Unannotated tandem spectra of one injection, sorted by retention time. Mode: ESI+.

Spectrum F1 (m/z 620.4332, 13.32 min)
121.064; I=21
131.070; I=7
133.085; I=100
147.080; I=15
149.096; I=5
165.090; I=31
177.111; I=28
191.106; I=7
209.116; I=14
233.189; I=48
259.205; I=8
277.215; I=94
321.241; I=10
491.283; I=6

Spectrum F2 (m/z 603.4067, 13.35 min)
121.064; I=45
131.070; I=5
133.085; I=100
147.080; I=25
149.095; I=9
163.111; I=4
165.090; I=38
177.111; I=19
191.106; I=7
209.116; I=10
233.189; I=84
259.205; I=7
275.236; I=4
277.215; I=98

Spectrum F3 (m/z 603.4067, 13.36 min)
133.092; I=16
177.110; I=21
221.076; I=11
235.134; I=10
265.138; I=14
277.206; I=53
279.180; I=13
299.181; I=13
309.158; I=13
321.217; I=53
491.293; I=100
515.378; I=39
559.435; I=35
585.397; I=14

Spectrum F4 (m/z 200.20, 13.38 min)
70.954; I=3
72.004; I=2
103.039; I=7
114.078; I=4
123.159; I=8
140.008; I=24
147.119; I=7
153.201; I=6
154.173; I=14
159.036; I=33
165.193; I=16
172.146; I=20
182.133; I=62
183.109; I=100

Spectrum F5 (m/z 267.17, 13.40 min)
99.005; I=9
109.103; I=1
123.075; I=1
151.169; I=1
155.066; I=21
211.085; I=100
225.249; I=1
231.211; I=3
249.242; I=11

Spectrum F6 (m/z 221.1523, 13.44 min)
97.056; I=2
119.110; I=2
121.058; I=2
133.069; I=9
147.148; I=7
151.191; I=12
163.029; I=10
165.136; I=32
175.228; I=6
177.230; I=3
179.151; I=7
185.221; I=2
203.177; I=100

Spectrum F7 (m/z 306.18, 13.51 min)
91.054; I=8
92.057; I=4
212.236; I=7
213.240; I=15
214.244; I=1
222.123; I=14
223.107; I=7
306.180; I=100

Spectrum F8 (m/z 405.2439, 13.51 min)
135.066; I=3
151.122; I=2
155.117; I=4
169.133; I=22
170.141; I=79
219.123; I=3
220.107; I=2
247.118; I=1
251.197; I=1
274.166; I=2
291.193; I=21
303.180; I=100
321.191; I=10
375.250; I=61

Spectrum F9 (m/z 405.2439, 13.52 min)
155.070; I=1
169.130; I=6
170.136; I=23
303.169; I=100
331.170; I=2
348.214; I=1
375.244; I=82
387.303; I=5

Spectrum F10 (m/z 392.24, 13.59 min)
306.180; I=20
307.183; I=65
308.185; I=83
309.171; I=2
364.250; I=2
374.242; I=4
392.243; I=100

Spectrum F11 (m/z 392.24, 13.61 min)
223.155; I=3
224.169; I=4
225.165; I=1
262.275; I=3
289.245; I=8
290.239; I=17
306.285; I=25
307.265; I=95
308.227; I=89
309.184; I=12
363.348; I=4
364.381; I=5
373.385; I=2
374.308; I=100

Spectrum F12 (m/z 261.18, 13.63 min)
135.176; I=8
139.145; I=5
149.055; I=15
151.175; I=5
163.126; I=10
177.178; I=29
187.199; I=10
191.089; I=100
201.199; I=8
203.151; I=11
205.200; I=14
217.214; I=7
233.190; I=8
243.140; I=72

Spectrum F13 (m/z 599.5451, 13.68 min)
140.098; I=5
348.271; I=5
374.377; I=2
460.447; I=55
461.417; I=4
486.509; I=10
487.443; I=100
488.513; I=7
532.248; I=1
581.519; I=2
582.426; I=4

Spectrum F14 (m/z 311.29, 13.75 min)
95.126; I=24
109.132; I=50
123.137; I=37
127.141; I=16
137.145; I=24
151.166; I=100
165.178; I=45
179.201; I=21
191.212; I=25
205.215; I=15
233.293; I=27
255.136; I=24
275.295; I=80
293.264; I=97

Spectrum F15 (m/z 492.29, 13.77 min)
209.175; I=9
379.262; I=66
380.285; I=42
391.358; I=11
392.903; I=11
405.293; I=83
429.264; I=8
433.242; I=15
447.294; I=60
457.285; I=16
474.376; I=37
475.329; I=100
483.328; I=8
483.968; I=35

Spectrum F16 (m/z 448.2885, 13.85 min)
141.183; I=2
227.255; I=2
289.220; I=2
290.233; I=2
336.270; I=2
341.331; I=1
342.139; I=3
348.792; I=2
390.210; I=100
403.200; I=3
430.244; I=7
431.181; I=7
439.752; I=24
440.379; I=2

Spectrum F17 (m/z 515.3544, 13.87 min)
133.060; I=8
177.139; I=8
209.116; I=5
211.107; I=3
221.114; I=4
277.240; I=18
279.164; I=5
303.218; I=4
315.166; I=5
321.235; I=34
359.244; I=3
403.257; I=100
427.338; I=8
471.359; I=7

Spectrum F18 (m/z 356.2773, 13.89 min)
97.100; I=2
121.064; I=25
133.085; I=11
139.075; I=4
147.079; I=2
149.060; I=2
165.090; I=37
209.117; I=3
227.127; I=72
268.204; I=13
288.144; I=2
320.254; I=19
338.305; I=3
356.281; I=100

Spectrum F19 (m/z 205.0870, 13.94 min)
57.081; I=3
107.105; I=6
109.119; I=9
121.119; I=15
131.159; I=2
135.097; I=79
145.090; I=3
147.168; I=3
149.055; I=100
161.067; I=3
163.145; I=19
178.080; I=1
187.086; I=17

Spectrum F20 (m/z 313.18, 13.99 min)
135.074; I=2
149.068; I=3
163.130; I=3
169.138; I=1
183.213; I=2
184.100; I=1
191.078; I=100
205.127; I=1
253.259; I=2
257.120; I=3
277.264; I=1
284.341; I=6
285.321; I=5
295.180; I=12

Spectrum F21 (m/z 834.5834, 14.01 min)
227.171; I=30
271.237; I=2
309.197; I=1
359.291; I=3
403.308; I=2
591.428; I=2
729.613; I=2
747.688; I=10
773.611; I=2
817.612; I=100

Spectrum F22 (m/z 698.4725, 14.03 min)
227.162; I=19
640.398; I=1
653.322; I=2
680.853; I=11
681.495; I=100
698.476; I=1

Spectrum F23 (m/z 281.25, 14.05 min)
109.066; I=5
123.122; I=8
149.100; I=7
151.158; I=8
165.130; I=6
205.113; I=11
206.066; I=8
207.051; I=27
223.221; I=16
225.248; I=9
235.221; I=14
239.276; I=6
245.200; I=26
263.223; I=100

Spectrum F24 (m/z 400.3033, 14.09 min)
199.085; I=4
200.173; I=1
271.197; I=1
299.194; I=11
300.184; I=21
355.219; I=2
382.418; I=4
383.317; I=100

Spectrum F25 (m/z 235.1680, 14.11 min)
95.085; I=7
123.043; I=9
133.064; I=6
135.080; I=9
137.059; I=12
147.080; I=14
151.075; I=40
161.095; I=11
165.090; I=48
175.111; I=7
179.106; I=19
193.122; I=7
217.158; I=13
235.168; I=100

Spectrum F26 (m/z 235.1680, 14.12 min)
83.106; I=14
97.096; I=22
123.116; I=12
137.114; I=20
151.079; I=51
161.097; I=16
165.090; I=61
175.210; I=9
177.148; I=11
179.152; I=44
189.210; I=11
193.149; I=20
207.200; I=19
217.154; I=100

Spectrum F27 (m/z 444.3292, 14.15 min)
121.064; I=34
133.085; I=56
147.080; I=6
165.090; I=49
177.111; I=10
191.105; I=2
209.116; I=24
227.126; I=6
233.189; I=18
271.152; I=6
277.215; I=29
315.179; I=100
321.240; I=3
427.303; I=11

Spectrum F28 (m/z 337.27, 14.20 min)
95.085; I=15
109.100; I=30
121.100; I=13
123.116; I=23
125.096; I=15
135.116; I=14
149.132; I=15
151.147; I=23
191.178; I=51
281.129; I=15
301.251; I=20
319.261; I=53
320.301; I=17
337.271; I=100

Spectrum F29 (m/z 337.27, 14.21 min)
109.148; I=6
151.168; I=5
177.222; I=6
179.197; I=5
191.243; I=7
209.139; I=9
251.199; I=6
277.282; I=5
281.156; I=12
301.303; I=24
302.317; I=8
319.244; I=100
320.330; I=26
337.273; I=14

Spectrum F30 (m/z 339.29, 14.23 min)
109.126; I=3
149.092; I=3
151.146; I=10
179.188; I=3
197.227; I=2
217.099; I=22
269.144; I=6
275.306; I=4
283.167; I=26
285.239; I=3
293.264; I=8
303.292; I=12
321.317; I=100
322.376; I=3

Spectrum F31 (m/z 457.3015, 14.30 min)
255.128; I=3
313.204; I=4
331.260; I=3
341.304; I=3
383.314; I=6
394.390; I=3
397.300; I=7
399.244; I=100
399.963; I=3
401.241; I=7
425.283; I=4
439.293; I=23
440.289; I=18
457.295; I=18

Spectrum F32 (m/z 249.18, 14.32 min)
109.099; I=14
135.140; I=13
137.180; I=7
149.130; I=14
151.118; I=20
161.118; I=8
163.095; I=12
165.161; I=26
175.136; I=18
179.166; I=37
193.143; I=22
203.191; I=10
221.251; I=8
231.185; I=100

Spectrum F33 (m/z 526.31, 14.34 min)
191.072; I=3
209.106; I=17
227.249; I=7
255.227; I=8
285.103; I=8
385.302; I=60
453.236; I=100
463.524; I=3
481.460; I=3
483.335; I=3
491.487; I=3
508.395; I=29
509.384; I=83
518.022; I=38

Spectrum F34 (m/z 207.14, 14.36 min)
56.935; I=19
109.132; I=33
111.153; I=8
121.067; I=8
133.161; I=11
135.173; I=19
137.141; I=40
147.056; I=7
150.130; I=9
151.155; I=43
163.197; I=39
165.150; I=30
179.211; I=29
189.202; I=100

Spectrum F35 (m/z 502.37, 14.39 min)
209.158; I=1
235.198; I=1
359.203; I=1
361.293; I=29
373.168; I=15
430.931; I=2
483.730; I=1
484.494; I=13
485.365; I=100
493.918; I=13

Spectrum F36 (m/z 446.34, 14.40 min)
121.064; I=11
122.068; I=7
133.085; I=27
134.089; I=15
165.090; I=18
166.094; I=16
209.116; I=7
210.120; I=9
278.218; I=8
279.221; I=14
315.179; I=15
316.182; I=66
317.184; I=100
429.310; I=40

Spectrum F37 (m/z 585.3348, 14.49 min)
158.987; I=4
216.099; I=73
242.169; I=2
255.202; I=2
298.176; I=10
324.191; I=3
331.135; I=5
371.210; I=100
397.293; I=4
416.244; I=2
453.333; I=6
538.435; I=11
567.429; I=3
568.479; I=4

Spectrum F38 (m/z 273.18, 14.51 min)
135.126; I=7
149.095; I=7
161.168; I=4
167.121; I=4
177.104; I=6
189.176; I=15
191.182; I=4
203.152; I=8
215.192; I=6
217.141; I=35
231.239; I=7
245.283; I=8
255.175; I=100
256.268; I=4

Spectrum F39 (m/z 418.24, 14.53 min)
123.145; I=11
292.277; I=7
316.360; I=41
317.311; I=38
318.269; I=8
334.189; I=32
337.368; I=10
355.391; I=34
372.309; I=100
373.312; I=32
382.312; I=14
383.345; I=23
400.321; I=84
401.268; I=69

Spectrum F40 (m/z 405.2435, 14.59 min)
135.066; I=3
151.122; I=1
155.117; I=2
169.133; I=14
170.141; I=54
219.123; I=3
220.107; I=2
251.197; I=1
274.167; I=1
291.193; I=21
303.180; I=100
321.191; I=9
375.250; I=61

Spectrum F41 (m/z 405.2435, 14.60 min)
169.173; I=5
170.154; I=17
303.172; I=100
303.841; I=3
331.217; I=2
375.264; I=90
387.271; I=5

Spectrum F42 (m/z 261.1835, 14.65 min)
123.142; I=9
135.057; I=15
139.185; I=8
149.101; I=17
163.135; I=16
177.100; I=53
191.094; I=60
201.161; I=7
203.231; I=18
205.187; I=29
215.056; I=9
217.225; I=12
233.185; I=11
243.236; I=100

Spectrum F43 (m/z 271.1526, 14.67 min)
91.053; I=2
93.069; I=8
103.054; I=1
119.049; I=2
121.064; I=100
133.085; I=13
135.080; I=1
147.080; I=7
149.095; I=1
165.090; I=33
183.101; I=1
201.127; I=2
209.116; I=4
215.142; I=2

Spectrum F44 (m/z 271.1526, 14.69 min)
89.073; I=31
121.057; I=10
133.041; I=31
147.090; I=3
149.174; I=2
163.099; I=2
165.097; I=100
167.156; I=1
177.098; I=33
183.094; I=14
209.105; I=54
215.146; I=1
227.096; I=10
253.190; I=14

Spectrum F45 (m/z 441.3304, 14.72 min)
133.067; I=3
255.154; I=3
291.255; I=5
309.250; I=3
315.174; I=100
334.704; I=12
367.206; I=3
378.441; I=3
381.312; I=5
383.229; I=4
385.154; I=4
391.762; I=3
423.359; I=15
424.369; I=5

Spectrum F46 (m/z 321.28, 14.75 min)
109.149; I=8
123.110; I=9
137.075; I=7
149.105; I=10
151.092; I=10
209.145; I=18
219.208; I=8
237.220; I=7
261.214; I=8
265.201; I=12
275.235; I=7
285.336; I=13
291.288; I=8
303.235; I=100

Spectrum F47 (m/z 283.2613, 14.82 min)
97.101; I=5
99.132; I=8
123.129; I=25
125.148; I=5
137.137; I=15
149.149; I=5
151.137; I=19
163.195; I=10
177.160; I=10
191.179; I=7
227.070; I=9
239.300; I=6
247.242; I=56
265.235; I=100

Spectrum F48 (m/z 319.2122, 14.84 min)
123.142; I=7
135.077; I=6
137.112; I=12
149.127; I=17
151.087; I=11
165.064; I=4
179.123; I=10
197.149; I=46
207.094; I=24
217.073; I=11
261.183; I=5
263.106; I=100
273.162; I=8
301.268; I=87

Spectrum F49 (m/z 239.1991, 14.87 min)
95.085; I=10
109.101; I=16
113.059; I=14
123.080; I=7
123.116; I=17
137.095; I=8
137.132; I=12
151.111; I=6
155.106; I=7
165.127; I=6
183.137; I=7
193.194; I=16
221.189; I=20
239.200; I=100

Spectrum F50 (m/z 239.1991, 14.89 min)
113.028; I=4
123.156; I=11
127.095; I=5
133.151; I=5
137.108; I=12
141.064; I=6
151.137; I=6
155.074; I=8
165.194; I=13
181.141; I=6
183.147; I=12
193.229; I=44
203.206; I=13
221.179; I=100

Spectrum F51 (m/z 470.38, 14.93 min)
367.240; I=10
370.790; I=49
383.347; I=10
389.373; I=18
407.343; I=40
415.297; I=10
425.376; I=54
427.504; I=10
435.369; I=21
452.352; I=51
453.303; I=100
461.813; I=13
462.447; I=9
470.383; I=31

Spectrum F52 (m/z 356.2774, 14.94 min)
121.064; I=32
133.085; I=20
139.074; I=5
147.080; I=3
165.090; I=44
183.101; I=2
209.116; I=3
227.127; I=100
233.191; I=1
268.205; I=3
318.223; I=1
320.254; I=7
338.298; I=1
356.281; I=29

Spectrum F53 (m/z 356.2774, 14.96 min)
227.090; I=100
268.174; I=3
320.300; I=3
339.239; I=70

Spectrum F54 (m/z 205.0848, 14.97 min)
107.111; I=7
110.915; I=2
115.124; I=1
135.121; I=75
145.130; I=5
147.031; I=11
149.034; I=100
159.133; I=6
177.151; I=28
187.159; I=15

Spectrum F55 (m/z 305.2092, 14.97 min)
91.054; I=12
99.043; I=7
111.116; I=5
121.101; I=15
123.116; I=100
127.075; I=8
137.132; I=6
147.116; I=6
149.059; I=13
165.127; I=20
183.137; I=8
212.237; I=23
287.199; I=6
305.210; I=27

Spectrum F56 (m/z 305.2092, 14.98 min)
109.136; I=3
121.109; I=18
123.079; I=100
127.113; I=6
137.134; I=3
147.147; I=4
149.168; I=8
165.110; I=47
177.147; I=3
179.085; I=2
183.147; I=44
221.069; I=3
249.068; I=3
287.187; I=33

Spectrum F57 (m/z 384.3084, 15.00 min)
227.108; I=100
255.089; I=53
262.240; I=11
271.162; I=19
272.151; I=36
296.223; I=6
314.141; I=5
321.315; I=9
339.276; I=82
348.323; I=10
349.273; I=9
352.298; I=5
366.314; I=43
367.272; I=34

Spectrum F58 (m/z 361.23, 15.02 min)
109.149; I=11
123.143; I=10
191.234; I=9
203.233; I=15
261.136; I=92
263.216; I=10
287.157; I=8
303.316; I=13
305.298; I=11
315.166; I=14
319.238; I=9
325.356; I=18
333.391; I=11
343.290; I=100

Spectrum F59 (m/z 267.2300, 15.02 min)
95.085; I=20
98.983; I=20
109.101; I=24
113.059; I=21
123.116; I=23
137.132; I=33
141.090; I=10
151.147; I=20
165.127; I=13
179.142; I=13
183.137; I=41
231.210; I=10
249.220; I=35
267.230; I=100

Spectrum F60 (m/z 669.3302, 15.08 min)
295.259; I=47
340.016; I=22
484.452; I=17
556.729; I=11
568.820; I=20
569.507; I=89
609.442; I=19
611.291; I=18
613.270; I=28
639.490; I=19
651.340; I=38
652.399; I=100
660.323; I=37
661.060; I=17

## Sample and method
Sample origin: Homo sapiens
Instrument: LTQ Orbitrap Velos
Preparation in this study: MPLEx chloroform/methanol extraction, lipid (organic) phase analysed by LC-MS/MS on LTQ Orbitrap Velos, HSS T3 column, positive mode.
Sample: method: lipidomics, positive mode, HSS T3 column, LTQ Orbitrap Velos; extract: MPLEx chloroform phase (lipids); time: 12 h; treatment: icMERS-CoV infection; material: primary human microvascular endothelial cells
Title: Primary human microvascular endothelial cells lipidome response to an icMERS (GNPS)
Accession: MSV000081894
